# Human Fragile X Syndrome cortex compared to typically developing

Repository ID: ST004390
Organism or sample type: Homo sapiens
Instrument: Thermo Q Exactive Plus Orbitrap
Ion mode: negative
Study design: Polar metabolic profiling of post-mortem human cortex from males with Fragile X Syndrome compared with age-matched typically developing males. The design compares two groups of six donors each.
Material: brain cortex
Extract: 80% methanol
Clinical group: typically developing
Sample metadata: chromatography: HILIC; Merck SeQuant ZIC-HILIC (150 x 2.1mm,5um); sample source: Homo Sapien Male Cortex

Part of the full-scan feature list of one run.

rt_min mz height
3.23 145.051 2.3e5
3.23 171.067 2.3e5
3.23 130.040 2.2e5
3.23 90.008 2.2e5
3.23 118.040 2.1e5
3.23 131.035 1.9e5
3.23 121.051 1.9e5
3.23 91.029 1.9e5
3.23 170.081 1.8e5
3.23 157.051 1.6e5
3.23 134.035 1.5e5
3.23 133.051 1.3e5
3.23 136.051 1.1e5
3.23 147.067 1.1e5
3.23 122.035 9.3e4
3.23 144.056 9.1e4
3.23 189.078 9.1e4
3.23 172.062 7.7e4
3.23 175.062 7.2e4
3.23 177.077 6.4e4
3.23 210.078 6.0e4
3.23 146.035 5.7e4
3.23 225.089 5.6e4
3.23 187.062 5.6e4
3.23 173.046 5.5e4
3.23 133.040 5.2e4
3.23 216.089 5.2e4
3.23 183.067 4.9e4
3.23 184.062 4.8e4
3.23 119.024 4.6e4
3.23 160.051 4.6e4
3.23 116.024 4.2e4
3.23 96.055 4.2e4
3.23 237.089 4.1e4
3.23 135.055 3.7e4
3.23 227.104 3.5e4
3.26 176.038 1.7e5
3.26 201.124 1.1e5
3.26 260.023 6.3e4
3.26 221.093 5.0e4
3.28 128.034 3.6e5
3.28 146.027 2.0e5
3.28 142.061 8.5e4
3.31 87.044 2.5e5
3.31 131.035 1.0e5
3.31 194.905 7.6e4
3.31 275.114 4.9e4
3.35 263.023 5.0e4
3.35 114.018 4.7e4
3.38 114.055 2.9e5
3.40 116.071 2.2e5
3.40 150.055 9.4e4
3.43 199.133 3.6e4
3.45 143.107 2.5e5
3.45 113.034 1.5e5
3.45 167.057 5.8e4
3.45 189.131 4.6e4
3.48 132.056 3.1e5
3.48 90.008 1.9e5
3.48 131.035 1.2e5
3.48 719.032 4.8e4
3.50 198.954 5.9e4
3.50 258.921 5.4e4
3.50 153.991 4.6e4
3.52 175.115 5.0e4
3.55 172.957 9.5e4
3.55 167.979 4.9e4
3.65 100.984 3.6e4
3.67 87.044 4.0e5
3.67 114.055 3.2e5
3.69 131.035 3.3e5
3.69 171.067 3.1e5
3.69 121.051 3.1e5
3.69 120.056 3.0e5
3.69 130.040 3.0e5
3.69 118.040 2.7e5
3.69 90.008 2.7e5
3.69 105.045 2.7e5
3.69 157.051 2.6e5
3.69 143.107 2.3e5
3.69 133.051 1.9e5
3.69 147.067 1.7e5
3.69 231.135 1.5e5
3.69 186.078 1.5e5
3.69 175.062 1.3e5
3.69 146.071 1.3e5
3.69 144.056 1.2e5
3.69 213.089 1.2e5
3.69 198.078 1.1e5
3.69 162.066 1.1e5
3.69 173.046 1.1e5
3.69 160.051 1.0e5
3.69 172.062 1.0e5
3.69 189.078 9.9e4
3.69 133.040 8.8e4
3.69 119.024 8.3e4
3.69 146.035 7.9e4
3.69 225.088 7.8e4
3.69 156.056 7.5e4
3.69 187.062 7.3e4
